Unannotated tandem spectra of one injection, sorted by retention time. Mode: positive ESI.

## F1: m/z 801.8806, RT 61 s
**25-100%** 799.5770,770.8654,702.8677,664.4552,644.4272,634.8812,567.8878,566.8948,546.3087,545.3109,498.9058,498.3082,497.3063,452.5507,430.9171,362.9320,313.2688,277.2497,227.9554,226.9501,158.9618
**5-25%** 733.3869,667.5178,624.8523,568.4949,527.1495,499.3141,495.3263,477.3224,427.2660,390.3930,312.9261,239.2328,171.0949,148.9302,81.8821

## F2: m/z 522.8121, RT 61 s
**25-100%** 520.5776,520.2281,518.8221,517.2098,505.7792,503.7719,468.3744,457.9512,441.1769,385.9004,384.0108,383.1573,343.1224,272.9000,255.8961,200.9479

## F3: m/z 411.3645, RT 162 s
**25-100%** 306.1615,305.1568,261.1274
**5-25%** 409.0364,392.1922,391.2136,388.1811,377.1461,373.2090,353.0664,349.0659,348.0888,341.4164,336.9491,335.0233,319.9542,308.1451,302.9106,296.8974,290.8631,288.9759,284.1959,280.1214,274.9435,272.9970,254.9896,252.9933,218.1163,204.1671,190.0173,181.0412,177.1053,175.0277,164.9190,157.0774,100.9986

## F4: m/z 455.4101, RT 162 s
**25-100%** 453.3430,453.2151,369.2619,366.0532,350.1841,349.1857,343.0876,306.1573,305.1579,267.1046,219.1195,190.2093,168.1029,158.9208,132.0331,114.9481
**5-25%** 453.1717,438.1879,435.1566,394.8943,376.0957,356.8904,351.1898,346.9056,344.9367,344.7778,339.1076,338.1006,266.9420,221.1330,217.1065

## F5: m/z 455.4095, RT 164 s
**25-100%** 349.1813
**5-25%** 453.3496,453.2419,453.1976,414.8232,414.1102,410.1313,396.2037,393.0099,377.0529,374.9076,374.4531,373.9373,370.9229,362.7897,358.8474,358.0601,351.1990,350.0514,348.8759,347.1053,343.1536,339.6717,337.3652,329.1053,318.0418,316.0789,314.8207,305.1496,301.9205,299.8978,290.9917,284.0547,279.9546,256.1266,206.1134

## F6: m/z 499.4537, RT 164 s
**25-100%** 394.2150,393.2087,349.1799
**5-25%** 497.7230,497.2238,496.2768,479.2220,436.9387,422.9111,413.1713,406.0793,387.0367,374.8190,350.1813,333.0517,314.1820,311.7144,307.0419,304.1409,263.8685,224.9096,177.1107,174.0259,164.0536

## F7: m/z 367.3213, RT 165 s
**25-100%** 262.1315,261.1290
**5-25%** 365.1867,356.2731,350.1661,342.3314,331.1871,330.0619,328.3001,325.1242,319.3555,317.8815,307.9241,302.7849,298.0977,297.1159,291.1822,290.8757,288.2448,286.1607,283.0823,278.8664,263.1380,257.0472,251.9081,245.2291,232.9225,220.9873,217.1009,213.1192,213.0437,204.9235,176.9859,156.0586,152.0698,142.0830

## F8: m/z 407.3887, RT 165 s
**25-100%** 305.1531,283.1740
**5-25%** 405.2427,393.0919,392.2166,389.1606,379.1671,377.1526,369.1040,364.0982,362.0920,343.0018,330.2499,327.0502,326.1584,325.0883,305.1092,305.0328,298.1698,284.1753,277.0583,273.0586,265.1982,240.1470,227.0449,201.1299,197.0923,177.1051,153.0874,150.1253,140.8405,112.9912

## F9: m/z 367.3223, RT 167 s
**25-100%** 261.1301
**5-25%** 365.1870,363.8857,350.2648,346.7336,331.1651,330.0435,327.1902,320.1202,319.1276,307.0863,306.0272,304.1261,285.1750,283.9800,283.0185,271.1086,266.0443,262.1327,261.1917,259.1216,257.9793,256.8842,256.1194,256.0939,240.9908,230.1948,229.0640,217.1007,209.0738,179.0566,165.0052,161.0721,154.9839,131.0831,58.9174

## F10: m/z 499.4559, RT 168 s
**25-100%** 394.2127,393.2074,349.1804
**5-25%** 497.2336,496.2801,481.2050,475.8553,467.2242,466.2549,464.2591,453.9371,415.0655,408.7412,408.1983,405.1927,401.1055,395.2244,393.0760,388.2189,360.1634,350.2368,350.1818,348.0134,345.8896,344.9946,319.1172,313.2121,296.9581,263.1153,261.1276,233.0724,221.1322,182.0352,156.9871,139.9963,128.9730

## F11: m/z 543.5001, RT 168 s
**25-100%** 437.2350,394.2105,393.2063
**5-25%** 541.9785,532.3812,513.2590,512.2524,511.2465,508.4691,507.5093,505.1005,504.1573,498.6590,450.8856,442.9980,438.2360,433.4756,417.0909,413.9838,411.1788,404.8683,375.1881,363.2211,350.1884,304.9875,302.0581,298.1010,281.0704,259.9489,250.1079,245.1449,239.1411,194.9332,144.0680,133.9879,96.0782

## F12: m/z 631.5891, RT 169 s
**25-100%** 629.7979,617.2025,573.6652,552.0541,545.1563,544.1440,543.1882,536.4844,534.8403,526.2848,525.2907,508.7114,504.1439,503.7106,495.1327,490.1067,487.0367,481.3010,481.2560,455.2226,453.1997,451.4096,451.1095,444.9056,430.2336,404.1880,393.2260,356.8403,347.2380,337.1342,322.9713,320.9647,277.1013,216.0720,205.0687,163.0837

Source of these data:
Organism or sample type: Cyanobacteria
MS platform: maXis
Study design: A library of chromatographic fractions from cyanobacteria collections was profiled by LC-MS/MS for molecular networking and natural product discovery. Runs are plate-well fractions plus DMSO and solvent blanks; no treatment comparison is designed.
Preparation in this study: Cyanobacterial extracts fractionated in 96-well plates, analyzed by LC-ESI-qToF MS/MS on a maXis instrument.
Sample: method: LC-ESI-qToF MS/MS, maXis
Dataset: Cyanobacteria
MassIVE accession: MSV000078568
